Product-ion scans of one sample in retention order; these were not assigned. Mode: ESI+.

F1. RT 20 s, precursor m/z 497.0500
334.9959  49%, 317.9952  8%, 317.0847  6%, 316.9897  100%, 244.9745  14%, 226.9637  18%, 214.9633  41%, 196.9527  24%, 172.9526  3%, 170.9966  6%, 154.9424  3%, 136.9317  3%

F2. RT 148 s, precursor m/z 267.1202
267.1180  100%, 249.1483  11%, 231.1381  11%, 213.1276  4%, 209.1174  8%, 207.1382  4%, 191.1067  9%, 189.1276  6%, 173.0961  5%, 171.1169  7%, 149.0962  4%, 145.1012  5%, 135.0805  5%, 131.0856  4%, 127.0753  4%, 125.0596  4%, 123.0804  5%, 121.1012  6%, 121.0648  4%, 109.0649  6%, 107.0856  5%, 105.0336  9%, 101.0597  4%, 99.0442  8%, 95.0856  4%, 95.0492  4%, 93.0699  4%, 81.0701  4%

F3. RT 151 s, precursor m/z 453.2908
453.2878  100%, 447.3485  1%, 435.2715  2%, 395.2022  2%, 337.1618  3%, 273.1332  2%, 231.1210  2%, 213.1119  2%, 175.0972  2%, 165.0910  2%, 157.0858  1%, 153.0908  2%, 151.0754  2%, 149.0961  2%, 135.0806  1%, 125.0963  3%, 123.0806  3%, 111.0806  2%, 109.0648  3%, 107.0857  2%, 99.0440  3%, 97.0648  2%, 95.0856  2%, 95.0491  2%, 93.0699  2%, 89.0597  2%, 83.0857  2%, 81.0700  2%

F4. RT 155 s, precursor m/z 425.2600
425.2578  100%, 351.2147  16%, 309.1664  18%, 283.1504  11%, 225.1105  11%, 165.0912  11%, 153.0911  17%, 149.0959  13%, 137.0961  10%, 135.0804  15%, 133.1011  11%, 127.1119  10%, 127.0755  11%, 125.0962  26%, 123.0805  17%, 123.0419  10%, 111.0805  11%, 109.1012  10%, 109.0649  20%, 107.0857  16%, 99.0442  26%, 97.0649  11%, 95.0856  13%, 95.0492  15%, 93.0700  12%, 85.0649  11%, 83.0493  13%, 71.0495  12%

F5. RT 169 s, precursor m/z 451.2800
417.2497  46%, 393.2263  88%, 335.1826  97%, 265.1410  45%, 251.1256  50%, 245.1380  68%, 227.1279  47%, 225.1104  37%, 189.1124  42%, 173.1174  47%, 165.0908  36%, 155.1069  41%, 153.0911  56%, 135.0807  40%, 127.0755  37%, 125.0961  100%, 123.0806  42%, 109.1014  49%, 109.0649  47%, 107.0856  71%, 99.0442  63%, 97.1014  46%, 95.0857  40%, 93.0700  39%, 85.0650  37%, 83.0494  36%, 81.0702  45%, 59.0496  37%

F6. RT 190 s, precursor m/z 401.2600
183.1019  44%, 179.1068  39%, 153.0910  42%, 151.1120  39%, 141.0909  36%, 139.1117  40%, 137.0961  41%, 133.1012  46%, 125.0962  100%, 123.0805  59%, 121.1012  53%, 119.0857  41%, 111.0805  55%, 109.1012  58%, 109.0650  41%, 107.0856  83%, 99.0442  89%, 97.1013  49%, 97.0649  46%, 95.0856  64%, 93.0700  62%, 85.0649  40%, 83.0857  38%, 83.0493  38%, 81.0701  57%, 71.0495  44%, 69.0703  40%, 59.0497  46%

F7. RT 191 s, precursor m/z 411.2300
411.2349  100%, 205.1225  18%, 167.1067  18%, 163.1119  14%, 155.1068  20%, 153.0912  16%, 151.1118  15%, 149.0963  16%, 147.1168  14%, 135.0805  15%, 133.1011  17%, 127.1119  33%, 127.0754  18%, 125.0962  32%, 123.0805  26%, 121.1013  21%, 119.0857  14%, 109.1013  24%, 109.0649  20%, 107.0856  28%, 99.0441  37%, 95.0856  21%, 95.0493  16%, 93.0700  23%, 85.0650  22%, 83.0494  19%, 81.0701  19%, 71.0495  16%

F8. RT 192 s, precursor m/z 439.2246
439.2284  100%, 227.1278  18%, 213.1121  16%, 163.1120  16%, 149.0962  18%, 145.1014  8%, 135.1167  10%, 135.0805  9%, 133.1012  11%, 127.0753  9%, 125.0961  20%, 123.0805  12%, 121.1012  13%, 111.0805  13%, 109.1013  10%, 109.0650  11%, 107.0857  18%, 99.0441  15%, 97.1013  10%, 97.0649  9%, 95.0856  21%, 95.0492  8%, 93.0700  15%, 89.0598  8%, 85.0649  8%, 83.0857  12%, 81.0701  12%, 59.0497  8%

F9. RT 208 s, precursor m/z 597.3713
597.3681  100%, 183.1016  29%, 165.0911  35%, 153.0909  45%, 149.0964  33%, 145.1014  27%, 143.1069  34%, 135.0806  34%, 133.1013  33%, 127.0753  40%, 125.0962  79%, 123.0803  46%, 123.0419  30%, 121.1012  34%, 119.0860  30%, 111.0802  26%, 109.1011  37%, 109.0648  43%, 107.0855  46%, 99.0441  71%, 97.0650  31%, 95.0857  49%, 95.0492  27%, 93.0698  44%, 89.0597  31%, 83.0492  30%, 81.0700  37%, 59.0496  28%

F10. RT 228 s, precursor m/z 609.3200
609.3195  100%, 428.3585  27%, 227.1281  32%, 209.1147  26%, 165.0906  26%, 163.1125  23%, 151.1120  22%, 149.0960  23%, 145.1010  22%, 135.0807  21%, 133.1015  28%, 125.0962  53%, 123.0805  23%, 119.0857  26%, 109.1013  39%, 109.0648  35%, 107.0856  48%, 99.0441  27%, 97.1013  34%, 95.0856  37%, 95.0490  23%, 93.0698  31%, 89.0599  26%, 85.0650  23%, 83.0856  27%, 83.0494  25%, 81.0700  38%, 67.0545  24%

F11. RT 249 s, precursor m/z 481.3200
481.3163  100%, 227.2008  57%, 163.1117  23%, 159.1170  21%, 149.1326  22%, 145.1014  22%, 133.1013  31%, 127.1120  23%, 125.0961  38%, 123.0803  30%, 121.1012  38%, 119.0857  24%, 111.0804  24%, 109.1012  43%, 109.0650  25%, 107.0856  46%, 99.0804  20%, 99.0441  39%, 95.0855  56%, 93.0700  42%, 89.0597  24%, 85.0649  21%, 83.0857  24%, 81.0701  42%, 71.0859  22%, 69.0703  23%, 67.0546  20%, 57.0704  22%

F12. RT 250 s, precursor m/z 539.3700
209.1536  43%, 193.1222  56%, 155.1068  43%, 151.1119  49%, 149.0964  42%, 147.1169  42%, 143.1068  69%, 135.1168  45%, 133.1013  56%, 133.0860  48%, 127.1118  75%, 125.0961  100%, 123.0805  44%, 121.0648  50%, 119.0856  52%, 111.0806  41%, 109.1013  90%, 109.0649  48%, 107.0855  93%, 99.0441  50%, 95.0857  59%, 95.0492  42%, 93.0699  76%, 89.0598  86%, 87.0443  41%, 81.0701  63%, 71.0495  45%, 59.0496  60%

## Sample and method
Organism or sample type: Homo sapiens
Acquired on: Q Exactive
Time: day 3
Method: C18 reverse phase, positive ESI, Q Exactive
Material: arm skin swab
Extract: ethanol-water (9:1)
Keywords: SEED, untargeted metabolomics, fecal
Accession: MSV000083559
